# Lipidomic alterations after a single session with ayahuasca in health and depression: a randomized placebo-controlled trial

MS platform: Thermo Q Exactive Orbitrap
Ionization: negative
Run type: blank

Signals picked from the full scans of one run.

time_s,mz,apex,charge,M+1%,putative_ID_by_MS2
663,535.5462,7.0e5,-,-,
665,683.5863,8.4e5,1,43,
665,549.5618,8.0e5,-,-,
666,136.9912,1.0e6,-,-,
666,1003.5530,5.1e5,1,72,
666,776.5758,4.7e5,-,-,
667,389.2736,1.0e6,-,-,
667,773.5978,6.4e5,1,71,
668,749.5531,4.6e5,1,72,
668,829.5471,4.8e6,1,59,
668,832.5463,1.4e6,1,45,
668,137.0275,8.2e5,-,-,
668,1039.5293,7.2e5,1,77,
668,908.5653,6.5e5,1,55,
669,913.5575,6.7e5,1,68,
670,854.5934,6.6e6,1,51,
670,124.9915,6.1e6,-,-,
670,793.5672,1.5e6,1,55,
671,935.5949,9.2e5,1,76,
671,279.9182,7.7e5,-,-,
671,831.5457,2.8e6,-,-,
671,759.7606,6.4e5,1,57,
672,853.5911,1.1e7,-,-,
672,856.5617,3.3e6,1,61,
672,907.5627,1.0e6,-,-,
672,577.5939,7.6e5,1,38,
672,979.5606,6.8e5,1,60,
673,779.5897,7.6e6,-,-,
673,985.5978,9.9e5,-,-,
673,198.0482,5.8e5,-,-,
673,867.6066,5.3e5,-,-,
673,801.8074,5.1e5,-,-,
673,762.6003,1.2e6,-,-,
673,199.0456,4.8e5,-,-,
675,591.6085,8.1e5,-,-,
675,198.0523,6.9e5,-,-,
675,902.5887,1.2e6,-,-,
675,866.6108,5.7e5,-,-,
676,927.6329,2.0e6,-,-,
676,929.6052,1.1e6,1,55,
676,467.3126,9.8e5,-,-,
676,986.5996,7.5e5,1,63,
678,829.5854,1.5e6,-,-,
678,755.5704,8.1e5,1,34,
678,895.6378,7.7e5,1,67,
678,979.6045,4.8e5,-,-,
678,143.1077,2.0e6,-,-,C8H15O2-
678,901.5864,1.6e6,-,-,
678,715.5862,1.6e6,1,50,
678,619.6398,6.1e5,1,44,
678,763.6005,6.0e5,-,-,
679,775.6136,5.7e7,1,64,
679,778.5880,1.3e7,-,-,
679,925.6310,4.5e6,1,72,
679,928.6000,1.3e6,-,-,
679,857.6155,9.0e5,1,59,
679,865.6072,8.7e5,-,-,
679,799.5539,4.6e5,1,63,
680,751.5693,8.6e6,1,53,
680,761.5983,1.7e6,-,-,
680,903.5853,1.2e6,1,54,
680,841.5907,5.8e5,-,-,
681,780.5910,3.3e6,1,37,
681,754.5700,2.1e6,-,-,
681,803.6449,1.5e6,1,65,
681,830.5880,1.1e6,1,43,
681,633.6559,5.9e5,1,55,
685,279.9181,2.1e6,-,-,
685,661.6874,4.8e5,-,-,
686,675.7022,5.6e5,1,41,
689,197.0488,1.2e7,-,-,C6H13O5S-
694,431.2287,5.1e5,-,-,
702,129.0922,6.8e5,-,-,
702,242.1763,5.5e5,-,-,
703,275.1503,5.2e5,-,-,
704,421.2996,9.0e5,-,-,
704,393.2680,7.2e5,-,-,
704,155.0714,7.2e5,-,-,
704,361.1872,4.9e5,-,-,
706,185.0820,6.4e5,-,-,
707,199.1705,1.9e6,1,16,C12H23O2-
709,325.3114,4.8e5,-,-,
709,365.2673,1.6e6,-,-,
709,337.2363,1.2e6,-,-,
709,373.1870,6.6e5,-,-,
709,243.1239,6.6e5,-,-,
710,185.1548,8.1e5,-,-,
710,423.3846,6.7e5,-,-,
710,226.1451,6.5e5,-,-,
711,389.1823,5.6e5,-,-,
712,297.2801,6.4e5,-,-,
712,401.2184,5.6e5,-,-,
713,329.1608,6.2e5,-,-,
714,255.1969,1.6e6,-,-,
714,417.2126,1.0e6,-,-,
715,185.1184,5.4e5,-,-,
715,281.2488,9.3e5,-,-,
716,311.2957,5.0e5,-,-,
717,171.1028,1.5e6,-,-,C9H15O3-
717,242.2208,4.8e5,-,-,
